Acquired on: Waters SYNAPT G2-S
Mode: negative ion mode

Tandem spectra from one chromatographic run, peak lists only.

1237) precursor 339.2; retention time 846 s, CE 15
m/z 339.2 / 100; 339.2 / 2; 302.8 / 1; 296.8 / 1; 281.1 / 4; 280.8 / 2; 277.8 / 1; 258.0 / 2; 251.9 / 4; 250.8 / 2; 246.9 / 2; 235.9 / 2; 233.9 / 4; 227.9 / 3; 225.1 / 5; 219.9 / 1; 211.0 / 4; 209.9 / 3; 204.8 / 3; 200.2 / 1; 197.0 / 6; 186.9 / 3; 186.0 / 1; 185.0 / 2; 184.0 / 6; 183.0 / 52; 183.0 / 21; 170.0 / 2; 165.9 / 2; 162.3 / 2; 159.9 / 3; 157.9 / 2; 139.0 / 3; 138.9 / 2; 119.1 / 6; 85.9 / 1.

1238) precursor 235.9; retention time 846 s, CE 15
m/z 219.9 / 86; 218.9 / 62; 218.8 / 20; 203.8 / 15; 199.0 / 21; 190.9 / 29; 159.9 / 20; 151.2 / 17; 149.9 / 36; 148.9 / 15; 147.9 / 14; 146.9 / 28; 145.9 / 21; 103.0 / 26; 102.9 / 91; 102.0 / 15; 101.9 / 100; 100.9 / 33.

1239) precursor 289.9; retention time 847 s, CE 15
m/z 255.4 / 11; 245.9 / 19; 245.9 / 35; 245.9 / 44; 244.9 / 18; 233.6 / 17; 232.1 / 18; 229.9 / 52; 228.3 / 13; 227.9 / 17; 227.9 / 56; 227.9 / 20; 225.9 / 14; 225.9 / 68; 219.9 / 42; 209.0 / 12; 208.9 / 83; 207.9 / 13; 207.9 / 100; 204.9 / 14; 201.9 / 13; 200.9 / 28; 178.0 / 24; 168.9 / 15; 165.9 / 30; 164.7 / 49; 156.9 / 18; 154.9 / 16; 148.9 / 17; 148.9 / 14; 147.9 / 23; 138.9 / 17; 119.0 / 22; 114.4 / 13; 101.9 / 28; 87.0 / 20.

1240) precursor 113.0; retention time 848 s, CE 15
m/z 99.9 / 100.

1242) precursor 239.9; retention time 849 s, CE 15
m/z 226.9 / 8; 223.9 / 11; 222.9 / 48; 221.9 / 8; 221.8 / 7; 203.8 / 9; 201.3 / 7; 175.0 / 22; 175.0 / 11; 165.9 / 9; 164.9 / 18; 160.9 / 7; 155.3 / 7; 152.8 / 11; 151.9 / 10; 150.9 / 100; 148.9 / 57; 147.9 / 39; 147.7 / 8; 147.0 / 17; 141.5 / 8; 135.1 / 8; 132.9 / 7; 132.9 / 28; 131.9 / 15; 131.0 / 26; 117.8 / 7; 117.5 / 7; 114.2 / 10; 109.0 / 26; 104.6 / 8; 85.3 / 7; 77.0 / 8; 57.7 / 17; 57.5 / 13; 57.3 / 9.

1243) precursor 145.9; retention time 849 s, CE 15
m/z 107.8 / 100.

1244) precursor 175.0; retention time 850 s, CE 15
m/z 106.0 / 41; 103.0 / 48; 87.0 / 100.

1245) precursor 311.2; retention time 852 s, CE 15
m/z 311.2 / 100; 296.0 / 2; 275.8 / 2; 265.8 / 3; 257.8 / 8; 256.9 / 2; 253.1 / 2; 249.8 / 1; 248.8 / 1; 247.8 / 2; 247.8 / 2; 247.2 / 2; 246.3 / 2; 236.7 / 2; 227.9 / 3; 217.7 / 2; 199.0 / 5; 197.0 / 12; 184.0 / 8; 183.0 / 62; 179.9 / 2; 175.0 / 2; 174.9 / 6; 174.6 / 4; 167.9 / 3; 159.9 / 3; 153.9 / 2; 147.0 / 3; 133.1 / 2; 131.9 / 1; 131.0 / 4; 121.0 / 2; 119.1 / 7; 110.9 / 1; 91.0 / 3; 80.0 / 2.

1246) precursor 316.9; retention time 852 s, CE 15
m/z 302.0 / 31; 301.8 / 26; 272.9 / 16; 272.9 / 13; 263.8 / 14; 253.8 / 10; 245.9 / 15; 236.8 / 15; 231.8 / 11; 229.9 / 28; 228.9 / 11; 228.9 / 10; 227.9 / 100; 227.3 / 10; 226.9 / 23; 222.9 / 11; 211.9 / 13; 210.9 / 11; 209.9 / 53; 209.9 / 12; 208.9 / 86; 192.9 / 9; 188.9 / 9; 187.9 / 10; 182.9 / 21; 180.9 / 17; 168.9 / 16; 147.0 / 15; 136.9 / 12; 115.0 / 14; 114.0 / 26; 113.0 / 14; 99.9 / 13; 87.0 / 17; 69.0 / 22.

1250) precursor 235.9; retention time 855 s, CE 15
m/z 221.9 / 18; 221.8 / 14; 221.1 / 26; 219.9 / 48; 218.9 / 15; 159.9 / 34; 158.9 / 32; 155.9 / 25; 149.9 / 14; 148.9 / 13; 148.9 / 16; 147.9 / 24; 146.9 / 13; 146.9 / 19; 146.8 / 11; 145.2 / 18; 103.2 / 13; 102.9 / 49; 101.9 / 100; 82.0 / 34.

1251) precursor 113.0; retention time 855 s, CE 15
m/z 99.9 / 53; 97.9 / 100.

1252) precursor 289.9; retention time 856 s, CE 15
m/z 245.9 / 100; 243.9 / 25; 233.1 / 16; 229.9 / 13; 229.8 / 34; 228.9 / 11; 227.9 / 38; 227.9 / 15; 227.9 / 11; 227.9 / 39; 226.9 / 11; 223.8 / 8; 210.3 / 24; 210.3 / 8; 209.9 / 12; 209.9 / 9; 208.9 / 15; 208.9 / 11; 208.2 / 10; 207.9 / 15; 206.9 / 11; 206.0 / 12; 195.0 / 11; 194.4 / 21; 187.9 / 11; 184.1 / 9; 156.9 / 26; 156.0 / 10; 148.9 / 24; 148.9 / 30; 148.2 / 11; 147.9 / 16; 146.9 / 30; 139.9 / 17; 127.9 / 26.

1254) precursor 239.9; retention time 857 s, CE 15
m/z 225.9 / 20; 222.9 / 62; 222.8 / 12; 207.9 / 20; 203.8 / 11; 199.1 / 10; 196.9 / 16; 194.9 / 11; 181.0 / 21; 175.0 / 15; 168.1 / 20; 166.9 / 11; 162.9 / 41; 156.8 / 13; 152.9 / 13; 150.9 / 100; 149.9 / 15; 149.1 / 13; 148.9 / 58; 146.9 / 10; 141.6 / 16; 134.9 / 14; 132.9 / 80; 132.0 / 11; 131.9 / 15; 119.0 / 11; 118.1 / 22; 116.6 / 11; 98.3 / 11; 90.2 / 32; 87.0 / 23; 85.9 / 9; 80.0 / 10; 77.0 / 11; 69.1 / 18; 62.2 / 11.

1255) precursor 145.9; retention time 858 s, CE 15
m/z 102.9 / 100; 99.9 / 62.

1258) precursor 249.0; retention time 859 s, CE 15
m/z 190.9 / 91; 186.9 / 100; 181.1 / 35; 180.9 / 36; 168.9 / 27; 167.9 / 34; 157.9 / 25; 152.9 / 32; 148.9 / 59; 140.9 / 36; 136.9 / 27; 136.9 / 35.

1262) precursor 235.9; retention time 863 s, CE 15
m/z 220.9 / 28; 219.9 / 14; 218.9 / 26; 217.3 / 16; 216.9 / 18; 190.9 / 33; 166.4 / 20; 163.8 / 13; 160.9 / 15; 159.9 / 44; 148.9 / 28; 145.9 / 38; 143.9 / 24; 131.9 / 22; 103.0 / 17; 102.9 / 100; 102.9 / 21; 101.9 / 98; 59.0 / 16; 54.6 / 23.

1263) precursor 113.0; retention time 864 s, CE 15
m/z 99.9 / 61; 77.1 / 100.

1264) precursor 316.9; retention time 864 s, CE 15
m/z 303.5 / 15; 298.8 / 38; 281.8 / 26; 280.8 / 19; 280.8 / 31; 273.9 / 6; 272.8 / 12; 269.0 / 10; 252.9 / 9; 241.1 / 11; 238.5 / 7; 228.9 / 78; 227.9 / 13; 227.2 / 7; 226.9 / 29; 214.9 / 7; 210.9 / 20; 210.9 / 14; 210.9 / 10; 209.9 / 14; 208.9 / 100; 204.9 / 13; 180.9 / 30; 164.9 / 14; 164.9 / 6; 113.0 / 11.

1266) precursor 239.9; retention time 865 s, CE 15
m/z 222.9 / 46; 222.9 / 87; 211.4 / 33; 207.9 / 29; 205.9 / 20; 203.8 / 21; 198.9 / 31; 180.2 / 81; 177.7 / 22; 176.2 / 54; 175.8 / 29; 174.8 / 100; 164.9 / 34; 162.3 / 31; 153.1 / 20; 150.9 / 93; 149.9 / 88; 148.9 / 42; 147.9 / 18; 134.9 / 53; 132.9 / 75; 132.9 / 56; 131.0 / 22; 130.9 / 27; 119.0 / 24; 108.0 / 56; 103.3 / 34; 91.8 / 28; 88.2 / 49; 77.0 / 22; 76.2 / 19; 66.8 / 17; 65.3 / 23; 57.5 / 17; 50.7 / 19; 50.6 / 17.

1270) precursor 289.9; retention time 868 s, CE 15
m/z 272.8 / 19; 261.8 / 18; 244.9 / 34; 244.0 / 17; 229.9 / 75; 228.9 / 15; 227.9 / 77; 227.9 / 15; 227.9 / 12; 227.8 / 78; 226.9 / 14; 225.9 / 100; 213.9 / 23; 209.9 / 15; 209.9 / 24; 208.9 / 66; 208.9 / 26; 207.9 / 67; 202.3 / 17; 178.9 / 14; 157.9 / 53; 148.9 / 19; 138.9 / 14; 128.3 / 19; 128.0 / 15; 103.0 / 13.

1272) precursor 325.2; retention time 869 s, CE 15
m/z 325.2 / 99; 300.0 / 2; 290.5 / 2; 227.1 / 2; 225.9 / 4; 218.9 / 2; 213.4 / 2; 212.7 / 2; 202.4 / 3; 197.0 / 5; 185.0 / 5; 184.0 / 6; 184.0 / 8; 183.0 / 100; 178.8 / 5; 149.9 / 2; 146.9 / 2; 144.9 / 3; 119.0 / 4; 116.9 / 3; 108.7 / 2; 100.8 / 2; 80.0 / 3; 70.3 / 3; 51.6 / 4.

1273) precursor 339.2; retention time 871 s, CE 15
m/z 339.2 / 100; 306.8 / 2; 305.8 / 2; 302.8 / 3; 290.0 / 2; 285.5 / 2; 285.3 / 3; 280.8 / 3; 258.0 / 2; 255.9 / 2; 251.9 / 2; 245.9 / 1; 243.1 / 5; 241.1 / 2; 218.8 / 2; 197.0 / 4; 197.0 / 4; 196.0 / 2; 190.9 / 2; 189.1 / 2; 185.0 / 2; 184.0 / 1; 184.0 / 5; 183.2 / 2; 183.0 / 59; 178.9 / 1; 170.0 / 3; 163.1 / 2; 160.9 / 2; 157.9 / 1; 151.0 / 2; 140.9 / 2; 137.9 / 2; 120.1 / 1; 119.1 / 7; 107.6 / 1.

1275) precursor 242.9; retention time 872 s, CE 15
m/z 227.9 / 31; 226.8 / 24; 225.9 / 20; 223.8 / 15; 208.9 / 100; 208.9 / 31; 208.0 / 13; 207.9 / 36; 197.9 / 23; 175.0 / 17; 167.2 / 17; 163.9 / 14; 152.9 / 26; 152.9 / 23; 150.9 / 36; 147.9 / 64; 131.0 / 71; 119.0 / 14; 103.0 / 22; 103.0 / 42.

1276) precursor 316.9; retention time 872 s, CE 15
m/z 299.8 / 10; 298.8 / 8; 280.8 / 33; 280.8 / 11; 272.9 / 10; 266.8 / 8; 229.9 / 9; 228.9 / 22; 228.9 / 51; 227.9 / 10; 226.9 / 35; 223.9 / 38; 211.9 / 14; 210.9 / 22; 210.9 / 10; 209.9 / 28; 208.9 / 13; 208.9 / 100; 193.9 / 19; 180.9 / 7; 180.9 / 10; 162.9 / 18; 136.9 / 9; 135.9 / 7; 132.2 / 11; 131.0 / 14; 113.0 / 12.

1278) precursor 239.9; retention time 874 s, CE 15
m/z 239.9 / 12; 224.9 / 8; 223.9 / 9; 222.9 / 37; 220.8 / 10; 218.6 / 8; 217.8 / 18; 215.2 / 16; 207.9 / 34; 205.3 / 12; 194.9 / 10; 187.8 / 27; 185.0 / 8; 177.4 / 9; 174.7 / 9; 164.9 / 8; 164.9 / 14; 163.8 / 9; 162.9 / 15; 160.2 / 8; 156.0 / 11; 152.9 / 9; 150.9 / 100; 149.9 / 18; 148.9 / 100; 147.9 / 8; 147.0 / 8; 132.9 / 62; 131.0 / 39; 121.5 / 10; 112.8 / 16; 96.5 / 13; 82.4 / 14; 59.0 / 9; 57.1 / 22; 57.0 / 14.

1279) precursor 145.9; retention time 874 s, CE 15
m/z 145.9 / 100; 78.9 / 56; 69.9 / 71.

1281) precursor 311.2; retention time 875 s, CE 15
m/z 311.2 / 100; 275.8 / 2; 265.8 / 5; 247.8 / 2; 247.3 / 2; 239.1 / 7; 211.0 / 3; 210.5 / 3; 207.9 / 2; 197.0 / 8; 191.1 / 2; 188.7 / 5; 187.0 / 5; 184.0 / 16; 184.0 / 5; 183.4 / 2; 183.0 / 76; 175.0 / 4; 175.0 / 2; 166.3 / 2; 161.9 / 2; 156.9 / 3; 147.9 / 2; 131.3 / 2; 131.0 / 2; 119.0 / 12; 89.9 / 2.

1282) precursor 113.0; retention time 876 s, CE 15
m/z 99.9 / 100.

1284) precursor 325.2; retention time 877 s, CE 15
m/z 325.2 / 100; 318.9 / 1; 313.2 / 2; 295.6 / 1; 279.2 / 2; 259.4 / 2; 253.1 / 4; 242.7 / 4; 239.1 / 2; 238.1 / 1; 225.1 / 1; 206.6 / 1; 198.0 / 1; 197.0 / 7; 186.0 / 1; 185.0 / 3; 185.0 / 2; 184.0 / 4; 183.0 / 59; 179.6 / 1; 170.0 / 3; 167.9 / 2; 163.1 / 3; 150.9 / 1; 149.9 / 5; 146.9 / 1; 144.9 / 1; 142.3 / 2; 138.9 / 2; 120.1 / 2; 119.0 / 4; 102.9 / 1; 87.1 / 3; 84.1 / 2; 55.3 / 2.

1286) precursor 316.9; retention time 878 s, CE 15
m/z 274.9 / 17; 272.9 / 31; 272.9 / 6; 254.1 / 19; 248.9 / 17; 228.9 / 96; 228.9 / 13; 227.9 / 22; 226.9 / 87; 222.9 / 19; 220.9 / 30; 218.9 / 24; 213.6 / 46; 210.9 / 22; 209.9 / 52; 209.9 / 22; 208.9 / 34; 206.9 / 12; 192.9 / 10; 183.9 / 10; 167.9 / 9; 116.9 / 14; 114.0 / 10; 113.0 / 19; 113.0 / 100; 75.9 / 13; 72.4 / 14; 62.6 / 8.

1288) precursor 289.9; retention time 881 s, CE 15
m/z 271.9 / 17; 261.9 / 20; 245.9 / 14; 244.9 / 27; 229.9 / 10; 227.9 / 70; 227.8 / 100; 226.9 / 32; 225.9 / 26; 224.9 / 9; 223.1 / 9; 209.9 / 40; 208.9 / 69; 208.8 / 9; 194.9 / 27; 182.3 / 12; 147.9 / 19; 147.0 / 13; 128.0 / 9; 113.0 / 22; 87.0 / 19; 76.1 / 29.

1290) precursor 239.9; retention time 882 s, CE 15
m/z 232.5 / 12; 230.1 / 20; 225.9 / 13; 224.9 / 10; 224.9 / 18; 223.8 / 12; 222.9 / 19; 221.8 / 10; 209.7 / 22; 207.9 / 13; 202.0 / 8; 199.8 / 11; 183.0 / 12; 182.1 / 9; 176.6 / 11; 175.0 / 10; 173.3 / 14; 169.4 / 18; 163.4 / 11; 162.9 / 21; 152.9 / 11; 151.9 / 15; 151.0 / 11; 150.9 / 100; 149.9 / 10; 148.9 / 63; 147.0 / 15; 146.0 / 8; 132.9 / 27; 131.0 / 24; 130.4 / 11; 129.0 / 10; 99.2 / 13; 78.0 / 8; 77.0 / 19; 59.4 / 14.

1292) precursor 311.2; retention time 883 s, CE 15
m/z 311.4 / 1; 311.2 / 100; 275.9 / 2; 250.8 / 1; 247.8 / 7; 246.9 / 2; 245.9 / 2; 231.9 / 2; 228.9 / 2; 225.1 / 2; 223.8 / 1; 219.9 / 1; 217.6 / 2; 212.4 / 1; 210.9 / 1; 207.8 / 1; 204.9 / 3; 197.0 / 4; 184.0 / 16; 183.3 / 4; 183.3 / 2; 183.0 / 56; 183.0 / 2; 175.0 / 4; 170.0 / 2; 158.0 / 3; 154.9 / 1; 153.9 / 2; 147.0 / 3; 131.1 / 3; 131.0 / 7; 120.1 / 2; 119.1 / 6; 117.2 / 2; 107.0 / 3; 87.0 / 1.

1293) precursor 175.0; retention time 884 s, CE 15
m/z 147.0 / 100; 131.0 / 100; 119.0 / 55; 103.0 / 42.

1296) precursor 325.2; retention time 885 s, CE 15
m/z 325.2 / 100; 325.1 / 2; 308.8 / 1; 261.3 / 2; 257.5 / 2; 225.5 / 1; 218.8 / 1; 217.9 / 3; 197.0 / 5; 196.1 / 2; 196.0 / 1; 187.1 / 1; 184.0 / 10; 183.0 / 61; 171.6 / 4; 170.4 / 2; 170.0 / 2; 169.9 / 2; 156.9 / 1; 156.9 / 2; 152.2 / 1; 151.9 / 1; 151.9 / 1; 149.9 / 3; 131.9 / 2; 126.6 / 2; 121.7 / 3; 120.6 / 1; 119.1 / 9; 113.9 / 2; 105.1 / 1; 102.9 / 1; 71.5 / 1; 58.4 / 4.

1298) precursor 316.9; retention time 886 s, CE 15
m/z 282.5 / 21; 249.0 / 13; 248.9 / 27; 229.8 / 40; 229.0 / 22; 228.9 / 100; 227.9 / 79; 227.3 / 24; 226.9 / 49; 225.9 / 19; 213.6 / 10; 210.9 / 16; 210.9 / 17; 209.9 / 24; 209.8 / 10; 208.9 / 19; 180.9 / 10; 152.9 / 10; 147.0 / 60; 145.3 / 10; 136.9 / 12; 131.0 / 19; 119.0 / 19; 114.9 / 28; 113.0 / 29; 93.0 / 22.

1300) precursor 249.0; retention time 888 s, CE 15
m/z 223.0 / 94; 187.0 / 44; 168.9 / 79; 152.9 / 65; 135.9 / 53; 113.0 / 100.

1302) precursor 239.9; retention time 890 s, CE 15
m/z 222.9 / 47; 221.9 / 16; 207.9 / 17; 203.8 / 12; 194.5 / 18; 179.6 / 14; 167.9 / 16; 166.0 / 24; 165.9 / 11; 164.9 / 10; 162.9 / 47; 162.1 / 18; 161.9 / 14; 150.9 / 100; 149.9 / 14; 148.9 / 61; 147.9 / 12; 146.8 / 10; 137.4 / 20; 134.9 / 10; 133.9 / 12; 132.9 / 98; 132.9 / 15; 131.9 / 11; 131.0 / 12; 121.8 / 10; 121.5 / 24; 113.6 / 15; 112.4 / 16; 110.2 / 30; 110.0 / 11; 101.1 / 16; 87.0 / 16; 79.7 / 23; 75.7 / 11; 55.2 / 11.

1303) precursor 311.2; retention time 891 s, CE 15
m/z 311.2 / 100; 307.4 / 1; 279.0 / 2; 250.8 / 1; 249.9 / 1; 249.8 / 3; 248.8 / 2; 240.0 / 2; 239.1 / 2; 234.3 / 2; 226.9 / 2; 207.9 / 2; 200.9 / 2; 197.0 / 12; 196.9 / 1; 186.0 / 3; 185.0 / 5; 184.5 / 2; 184.0 / 11; 183.4 / 2; 183.4 / 2; 183.3 / 1; 183.0 / 52; 175.9 / 1; 175.0 / 9; 159.9 / 3; 133.9 / 1; 131.0 / 5; 129.9 / 2; 120.1 / 1; 119.1 / 3; 107.9 / 1; 103.0 / 3; 88.7 / 1; 87.0 / 2; 87.0 / 3.

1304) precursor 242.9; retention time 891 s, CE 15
m/z 226.9 / 51; 225.3 / 22; 224.9 / 100; 209.9 / 46; 207.9 / 58; 207.9 / 35; 197.9 / 59; 160.7 / 29; 154.9 / 65; 154.9 / 42; 150.9 / 25; 149.9 / 32; 148.9 / 48; 147.9 / 33; 133.9 / 33; 131.0 / 59; 51.3 / 33.
